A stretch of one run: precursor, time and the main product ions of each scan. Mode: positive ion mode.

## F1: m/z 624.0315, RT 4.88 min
Mass:
393.970 413.977 455.987 475.994 477.990 540.004 558.015 622.028 624.031
RelativeIntensity:
30 20 24 26 45 108 43 1000 25

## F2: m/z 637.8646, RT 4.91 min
Mass:
120.080 129.105 136.075 158.095 159.090 171.148 175.119 185.165 199.143 199.179 200.183 213.158 227.175 228.179 230.112 233.126 235.144 256.144 261.120 263.138 281.220 284.140 286.150 303.174 309.127 312.226 326.244 327.244 344.182 344.683 362.207 385.187 387.198 404.217 425.310 590.297
RelativeIntensity:
40 51 135 46 54 130 88 74 123 593 96 93 1000 98 44 71 61 92 83 48 46 117 40 49 46 62 298 59 84 79 51 42 71 67 46 85

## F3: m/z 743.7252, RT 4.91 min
Mass:
129.101 131.081 145.096 159.080 173.092 175.118 183.112 186.122 201.123 232.139 245.078 254.148 258.145 272.166 286.177 300.171 313.148 341.180 355.177 359.190 372.203 412.217 416.261 428.219 430.230 431.221 444.237 471.270 472.270 525.302 543.310 544.315 602.323 603.323 659.344 660.346
RelativeIntensity:
270 147 118 380 118 103 140 274 227 120 157 184 196 144 163 101 175 267 107 229 144 208 206 124 254 123 116 156 108 120 260 99 193 116 1000 274

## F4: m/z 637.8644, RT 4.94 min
Mass:
125.068 136.075 158.093 159.089 171.147 175.120 177.104 185.165 199.146 199.179 213.160 221.124 227.175 228.179 235.145 249.154 257.145 261.118 284.137 286.151 312.227 326.244 327.247 335.174 344.179 344.677 345.218 362.205 385.186 387.196 390.232 397.317 404.222 419.195 425.310 427.201
RelativeIntensity:
84 133 58 69 115 156 59 70 112 591 155 65 1000 152 76 65 77 72 84 76 69 309 76 59 150 64 60 87 89 57 79 77 126 54 63 73

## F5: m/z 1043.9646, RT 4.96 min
Mass:
157.132 177.059 230.075 243.104 358.137 359.120 375.159 445.195 462.261 486.187 528.209 542.191 549.324 568.195 601.224 602.221 614.337 620.330 622.004 688.264 692.204 730.289 731.260 748.280 791.316 792.341 802.313 819.288 819.331 918.389 935.431 1022.086 1035.001 1035.456 1035.957 1043.971
RelativeIntensity:
268 194 194 256 481 184 201 191 233 226 189 189 206 206 213 191 196 352 360 189 206 300 223 271 228 236 191 213 208 499 303 218 189 273 206 1000

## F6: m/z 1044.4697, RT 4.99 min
Mass:
101.073 129.068 175.114 230.076 243.108 244.091 358.134 359.125 375.163 375.229 401.185 456.140 457.153 462.202 473.161 474.170 486.186 549.292 550.173 555.210 584.195 601.215 604.205 620.341 621.331 735.366 748.290 802.298 820.342 859.395 864.391 865.418 918.404 935.441 1039.896 1044.468
RelativeIntensity:
228 290 310 474 420 238 517 205 203 424 197 327 207 203 224 219 472 404 203 193 199 352 186 269 199 300 192 244 340 199 308 296 244 313 228 1000

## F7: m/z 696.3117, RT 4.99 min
Mass:
104.054 120.080 121.083 129.070 129.104 173.131 175.118 187.107 191.116 201.085 207.112 212.102 213.089 219.112 226.152 227.070 227.101 235.107 258.144 270.103 299.096 326.174 334.139 358.135 358.197 359.149 391.160 418.180 462.264 463.272 503.230 514.249 549.299 550.299 620.331 672.344
RelativeIntensity:
160 1000 150 179 142 175 240 176 172 244 230 149 169 197 143 218 151 340 196 147 160 142 161 182 203 211 157 154 226 150 149 151 402 142 464 154

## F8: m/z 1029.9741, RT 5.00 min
Mass:
120.081 169.097 207.111 226.154 235.103 244.166 267.150 268.152 277.112 295.141 312.149 320.121 328.194 346.127 364.153 407.159 415.231 477.222 493.208 511.212 512.212 536.193 539.215 546.266 547.276 612.289 646.330 658.295 697.299 716.384 830.315 883.399 928.460 929.448 929.459 1029.977
RelativeIntensity:
756 355 383 386 306 629 1000 355 500 957 537 543 293 506 401 475 414 296 701 336 374 321 333 809 343 361 302 395 463 367 306 448 580 701 361 568

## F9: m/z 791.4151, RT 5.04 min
Mass:
102.055 110.070 120.078 129.101 136.073 159.091 166.062 175.120 186.125 199.106 209.139 219.079 220.108 232.138 237.134 238.136 240.133 244.109 251.151 304.204 311.203 350.220 356.150 451.261 502.270 525.294 532.779 537.776 546.785 571.281 589.316 590.824 602.327 603.317 659.347 758.400
RelativeIntensity:
184 395 171 493 170 272 687 389 165 298 328 186 203 176 1000 242 189 246 230 230 168 482 254 344 310 219 182 200 174 182 246 168 405 187 411 258

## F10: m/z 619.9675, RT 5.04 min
Mass:
110.073 125.991 156.076 201.124 229.116 248.916 256.144 269.938 274.935 284.140 289.944 290.927 291.939 309.949 329.956 331.955 333.953 351.961 352.944 353.957 358.157 373.962 393.970 395.965 413.977 415.971 416.955 455.989 457.980 475.993 477.988 478.978 540.005 541.006 558.013 602.023
RelativeIntensity:
38 44 56 157 72 40 76 75 35 48 98 46 48 45 55 125 55 68 39 87 44 48 276 64 220 156 43 210 62 284 436 39 1000 109 332 35

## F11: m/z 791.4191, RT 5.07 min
Mass:
110.072 129.103 159.089 166.061 171.111 183.147 186.123 199.107 209.138 214.117 220.109 227.101 232.139 237.135 238.137 240.133 251.151 272.166 328.149 350.218 356.147 357.140 373.173 380.202 416.261 451.265 471.266 596.314 602.328 647.344 659.342 660.351 750.378 758.411 759.410 791.419
RelativeIntensity:
174 252 420 457 140 210 223 152 308 155 332 167 130 1000 205 274 189 155 135 335 132 137 183 151 181 237 131 203 247 141 534 318 137 315 136 162

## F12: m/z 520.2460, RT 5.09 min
Mass:
110.070 127.085 129.102 136.076 166.063 174.091 175.092 175.114 191.127 192.102 193.099 201.118 207.123 217.136 235.120 236.123 237.123 238.125 244.134 257.139 265.112 283.135 285.131 295.116 305.674 313.120 324.124 351.839 364.175 382.191 398.090 400.159 402.239 416.704 439.528 497.211
RelativeIntensity:
388 117 292 745 137 298 114 141 145 164 131 131 193 118 236 103 1000 206 168 329 133 133 220 220 103 130 104 102 238 125 102 103 103 110 104 127

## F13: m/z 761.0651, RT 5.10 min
Mass:
120.079 129.102 136.074 143.116 147.116 157.104 171.111 201.124 217.133 227.105 235.111 244.159 258.141 280.176 318.182 347.184 362.173 379.188 391.203 402.247 474.234 491.257 546.280 560.336 597.299 694.057 695.667 731.896 746.408 751.413 753.896 754.385 754.914 755.393 758.381 758.850
RelativeIntensity:
866 1000 203 234 190 218 482 241 216 292 300 249 292 226 277 228 350 216 234 292 216 264 198 193 228 201 193 246 228 223 330 739 195 282 256 221

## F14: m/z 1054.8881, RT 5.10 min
Mass:
129.102 159.089 166.059 237.133 243.087 251.158 258.102 282.123 320.150 325.184 350.220 356.198 380.193 445.204 451.262 489.230 527.916 529.179 533.289 537.733 591.342 622.008 623.018 635.275 637.308 653.182 668.798 758.418 775.875 795.461 797.876 925.519 965.547 970.361 1042.851 1054.903
RelativeIntensity:
379 245 429 1000 269 221 258 312 238 275 450 232 416 322 295 221 252 262 232 232 225 312 221 225 332 232 238 379 238 228 299 245 228 225 258 627

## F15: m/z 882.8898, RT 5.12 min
Mass:
129.101 158.044 203.067 231.061 250.121 256.165 273.071 342.097 355.228 360.103 388.097 389.099 438.181 455.174 456.174 473.188 474.191 501.183 502.186 503.176 525.208 554.204 572.218 573.220 582.227 643.253 644.258 645.258 696.280 697.274 756.334 757.343 811.303 812.310 813.317 855.404
RelativeIntensity:
68 248 119 299 240 158 213 83 63 116 1000 166 81 129 73 261 80 817 282 81 97 81 860 228 137 707 262 83 188 83 271 105 184 102 76 162

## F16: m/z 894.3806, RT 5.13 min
Mass:
120.078 129.105 130.049 138.065 158.044 187.146 201.127 215.079 231.062 256.162 273.073 274.074 330.173 337.185 360.103 370.084 381.162 388.097 389.089 473.191 501.180 572.218 574.218 601.916 622.033 632.359 643.248 643.799 686.305 700.825 758.836 815.338 824.369 862.380 885.379 894.383
RelativeIntensity:
126 130 138 106 181 133 139 107 242 129 107 137 168 133 110 102 138 632 128 158 399 255 122 184 158 191 159 131 157 116 147 154 107 124 111 1000

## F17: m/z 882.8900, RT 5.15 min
Mass:
158.045 203.064 231.062 250.120 256.170 273.072 342.094 355.231 360.111 370.087 386.161 388.096 389.099 438.183 473.188 474.188 483.166 501.181 502.186 503.185 525.207 554.210 572.218 573.219 582.238 583.239 643.258 644.253 645.248 696.282 697.281 756.331 811.300 812.289 855.399 856.401
RelativeIntensity:
120 134 365 138 129 158 86 98 143 96 79 967 137 120 312 113 99 667 227 80 125 77 1000 245 181 123 944 211 89 156 105 201 191 203 139 70

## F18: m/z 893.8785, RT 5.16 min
Mass:
105.049 129.101 147.118 175.034 185.131 187.149 188.084 231.067 250.117 269.112 271.042 273.072 324.079 344.147 370.079 388.101 473.193 474.720 501.182 502.182 572.215 573.805 582.250 595.298 601.579 608.368 620.296 643.266 688.818 696.270 786.455 806.833 885.863 889.950 892.064 893.887
RelativeIntensity:
121 250 230 121 273 179 113 152 116 140 118 135 149 115 151 453 138 116 297 115 275 132 144 113 116 154 141 130 112 123 123 123 113 189 121 1000

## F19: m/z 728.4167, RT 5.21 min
Mass:
102.054 110.071 129.099 143.093 159.079 169.099 186.126 187.143 199.183 202.077 212.102 215.144 229.125 230.078 230.114 240.166 247.140 268.175 283.142 299.133 323.183 343.156 344.143 345.104 359.201 378.736 458.192 459.176 472.292 559.233 572.271 591.957 622.037 643.995 699.405 713.587
RelativeIntensity:
271 430 695 193 273 258 224 1000 214 312 370 276 240 195 237 297 211 266 206 201 250 242 279 255 229 297 245 229 294 224 211 198 221 208 214 221

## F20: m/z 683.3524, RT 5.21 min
Mass:
105.065 119.044 120.080 129.103 130.103 159.089 181.061 187.104 198.094 199.074 215.100 215.132 216.093 235.096 259.093 290.128 331.124 356.207 375.226 386.674 398.249 402.213 419.162 425.784 430.190 446.486 448.743 507.266 517.252 576.252 622.028 623.032 626.373 656.314 661.587 674.395
RelativeIntensity:
267 229 191 394 392 781 288 237 226 262 267 272 415 178 186 186 372 275 186 183 214 232 211 178 232 186 181 252 191 191 1000 206 242 196 224 242

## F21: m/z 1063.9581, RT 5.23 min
Mass:
155.082 172.060 235.132 256.164 259.093 284.199 301.104 430.145 431.143 443.221 464.263 497.241 516.225 539.909 543.228 544.228 614.263 615.271 685.303 686.306 743.265 752.510 798.387 806.659 816.900 837.754 897.468 898.463 899.454 963.430 969.271 1010.536 1041.027 1054.424 1055.971 1063.945
RelativeIntensity:
117 142 101 263 212 97 252 1000 230 105 101 101 97 104 430 193 393 317 473 153 132 119 129 90 106 118 113 97 107 91 93 89 106 91 94 251

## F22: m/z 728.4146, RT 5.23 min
Mass:
112.040 120.080 129.101 136.076 143.116 159.077 172.057 185.123 187.142 188.148 201.085 212.109 243.130 244.171 246.084 256.128 258.109 261.157 282.171 322.183 338.697 378.723 441.156 458.197 502.213 524.264 529.266 569.180 571.317 585.385 638.022 639.320 673.057 698.432 700.347 701.032
RelativeIntensity:
245 207 508 360 202 214 216 329 1000 266 235 259 245 205 268 245 188 252 263 282 186 257 226 292 195 205 224 214 207 205 205 219 183 278 202 212

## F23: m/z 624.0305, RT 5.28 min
Mass:
393.971 455.988 475.994 477.991 540.005 558.015 622.029 624.035
RelativeIntensity:
27 33 28 48 121 39 1000 23

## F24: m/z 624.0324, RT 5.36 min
Mass:
393.972 413.978 455.985 475.992 477.989 540.004 541.009 558.015 622.029 624.030
RelativeIntensity:
37 22 27 42 67 144 25 48 1000 31

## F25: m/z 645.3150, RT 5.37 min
Mass:
104.052 110.071 120.082 129.102 136.072 158.097 159.093 166.085 175.120 186.121 187.074 199.115 201.122 206.097 207.106 209.090 233.155 243.145 251.121 252.122 253.119 262.159 263.097 279.116 286.159 293.121 302.170 332.172 366.196 392.197 393.198 461.210 462.202 479.228 480.216 541.284
RelativeIntensity:
166 388 474 360 216 182 184 150 141 134 137 157 404 316 126 135 154 146 985 299 228 157 168 1000 131 151 144 126 125 222 163 150 129 144 132 137

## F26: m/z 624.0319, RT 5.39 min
Mass:
393.970 455.987 475.992 477.988 540.006 558.016 622.029 624.033
RelativeIntensity:
30 23 34 51 127 52 1000 26

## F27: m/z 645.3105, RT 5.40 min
Mass:
110.071 120.083 129.103 136.074 145.191 165.074 175.116 187.113 206.099 212.107 226.153 233.164 251.121 252.119 253.118 279.115 280.121 297.126 314.121 339.228 348.183 354.109 356.145 375.238 376.249 385.274 392.194 395.715 436.828 464.220 495.753 563.723 575.832 583.090 609.355 633.531
RelativeIntensity:
198 295 133 187 124 124 144 135 354 182 144 156 1000 147 268 689 365 122 122 122 277 140 166 183 131 124 243 124 149 124 153 173 131 128 210 130

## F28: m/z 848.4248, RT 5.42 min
Mass:
110.072 120.079 129.102 136.077 173.090 175.119 187.147 198.085 199.182 201.127 209.052 215.137 225.102 226.084 229.116 233.056 235.149 243.109 243.132 258.108 260.104 277.122 405.175 413.105 423.096 440.121 458.130 544.827 554.212 719.391 719.899 770.348 840.473 842.430 842.744 848.435
RelativeIntensity:
294 771 668 354 241 1000 289 275 381 263 257 294 279 498 267 249 239 287 427 302 447 277 279 316 237 314 605 239 237 253 279 320 249 375 259 866

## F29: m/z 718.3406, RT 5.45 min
Mass:
104.053 120.078 129.102 133.062 136.076 150.059 159.086 175.072 175.122 185.054 195.113 201.122 213.084 216.095 217.136 219.152 227.165 229.121 234.169 244.093 245.134 246.135 260.104 261.089 283.112 327.129 371.210 377.180 393.139 440.212 469.212 483.253 556.267 571.253 589.270 659.336
RelativeIntensity:
287 395 1000 260 434 555 281 260 326 376 321 439 405 260 542 253 266 521 263 610 368 247 300 313 263 318 255 263 329 434 255 271 276 361 655 258

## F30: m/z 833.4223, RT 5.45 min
Mass:
101.069 110.071 120.079 121.083 129.100 130.105 136.075 155.084 159.092 173.129 184.115 185.094 195.084 199.181 200.104 200.182 201.119 227.173 228.132 229.113 235.107 240.097 242.151 244.092 252.109 258.106 292.166 428.219 429.169 430.237 597.309 605.328 622.029 690.873 747.708 790.390
RelativeIntensity:
150 207 355 292 1000 148 155 157 151 189 188 157 150 223 183 171 154 157 147 155 285 210 150 188 169 231 150 159 148 151 157 188 157 151 161 150

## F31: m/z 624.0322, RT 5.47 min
Mass:
393.971 413.978 415.970 455.987 475.995 477.988 540.005 541.005 558.015 622.029 624.032
RelativeIntensity:
30 21 21 26 34 52 143 22 41 1000 22

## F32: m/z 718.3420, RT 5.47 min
Mass:
102.054 104.054 129.102 136.076 158.091 199.104 201.122 203.071 209.096 216.097 228.136 237.133 242.142 260.106 261.097 268.091 274.124 306.135 313.192 327.135 345.143 373.202 398.232 484.242 492.203 569.279 570.320 571.253 574.329 576.286 608.265 622.011 625.323 636.881 666.263 668.315
RelativeIntensity:
245 236 1000 649 243 217 558 183 236 192 221 213 364 372 262 217 232 183 294 345 323 208 285 298 198 258 204 202 277 230 255 232 211 185 211 211

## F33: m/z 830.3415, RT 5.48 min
Mass:
101.067 110.070 120.080 121.085 129.065 129.102 130.048 136.075 155.079 173.128 183.077 195.086 199.177 200.099 214.115 215.100 216.098 227.175 233.165 240.099 243.099 249.124 284.133 358.160 400.188 437.198 448.222 462.232 502.268 503.248 531.221 592.344 626.330 743.371 797.408 810.407
RelativeIntensity:
170 363 198 294 195 1000 217 526 182 159 195 279 217 192 188 165 220 188 287 453 162 181 184 160 174 274 184 232 173 164 168 162 160 160 210 174

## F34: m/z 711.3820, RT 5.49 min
Mass:
101.070 104.054 110.070 120.080 129.101 136.076 149.074 159.090 167.091 183.108 186.121 187.141 200.137 201.084 201.123 212.104 217.083 217.133 227.175 229.118 233.162 240.101 244.129 257.198 260.109 300.121 326.244 333.669 373.153 502.309 571.276 630.319 632.875 657.380 686.330 703.370
RelativeIntensity:
130 213 181 363 1000 384 198 318 138 175 171 220 170 145 233 135 181 165 201 145 203 160 141 148 181 162 134 148 143 168 139 182 145 137 146 136

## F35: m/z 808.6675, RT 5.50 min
Mass:
101.070 102.052 110.072 129.102 136.075 143.115 159.091 160.086 169.132 175.069 175.116 186.126 201.123 204.131 213.161 220.109 233.122 235.156 237.125 240.171 258.143 284.150 345.145 370.124 398.273 404.242 535.254 576.809 581.831 602.306 610.291 634.832 642.351 659.346 725.351 759.398
RelativeIntensity:
164 222 370 431 1000 187 364 158 264 196 165 199 173 192 162 473 179 236 190 151 283 161 166 155 207 174 155 161 236 166 156 152 161 160 161 165

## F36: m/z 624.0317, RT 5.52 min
Mass:
331.956 393.971 415.971 455.987 475.992 477.990 540.006 558.017 622.029 624.033
RelativeIntensity:
22 30 22 24 31 53 108 43 1000 20

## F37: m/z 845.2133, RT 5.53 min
Mass:
110.070 115.085 120.080 129.101 136.076 141.101 149.072 183.150 187.144 201.121 209.091 211.136 215.137 225.112 229.120 232.108 239.119 240.134 243.133 260.108 261.155 300.120 312.151 329.224 344.181 359.165 373.190 546.273 643.308 668.915 676.365 678.382 680.367 692.371 733.445 804.434
RelativeIntensity:
364 367 531 1000 973 613 424 376 389 399 297 404 568 359 297 386 274 314 411 763 384 314 352 277 277 317 566 297 314 576 277 284 282 394 402 352

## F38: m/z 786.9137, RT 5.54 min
Mass:
104.051 110.072 120.078 129.103 136.078 145.097 159.090 160.090 183.148 186.118 187.139 198.094 199.101 212.099 213.048 216.131 235.114 249.093 276.168 295.174 358.244 400.214 417.141 419.194 457.746 462.225 491.239 500.328 530.013 652.145 660.318 725.363 728.422 743.898 744.370 786.920
RelativeIntensity:
217 222 259 1000 521 363 358 259 309 235 232 240 210 368 205 249 247 210 230 247 225 257 217 210 247 252 203 210 200 227 207 286 249 296 249 271

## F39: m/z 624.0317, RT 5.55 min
Mass:
393.970 413.977 415.972 455.987 475.992 477.989 540.005 541.007 558.014 622.029 624.034
RelativeIntensity:
43 27 25 32 35 49 138 20 45 1000 28

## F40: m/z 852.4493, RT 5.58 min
Mass:
102.057 110.069 120.080 129.102 136.077 143.079 157.092 159.089 175.117 197.090 200.101 214.119 223.107 242.112 245.128 268.163 271.138 271.175 298.144 300.176 342.214 345.154 365.218 396.185 396.224 397.243 413.213 486.274 497.234 512.281 513.278 622.034 632.373 633.372 641.319 852.457
RelativeIntensity:
292 276 503 1000 301 402 298 402 320 295 541 385 290 295 287 325 421 697 281 323 279 301 454 437 361 312 344 399 298 372 355 495 779 563 391 571

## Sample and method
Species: Homo sapiens
MS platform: maXis
This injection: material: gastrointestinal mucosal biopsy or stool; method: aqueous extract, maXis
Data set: Human dataset
Tags: Human, Gastrointestinal tract
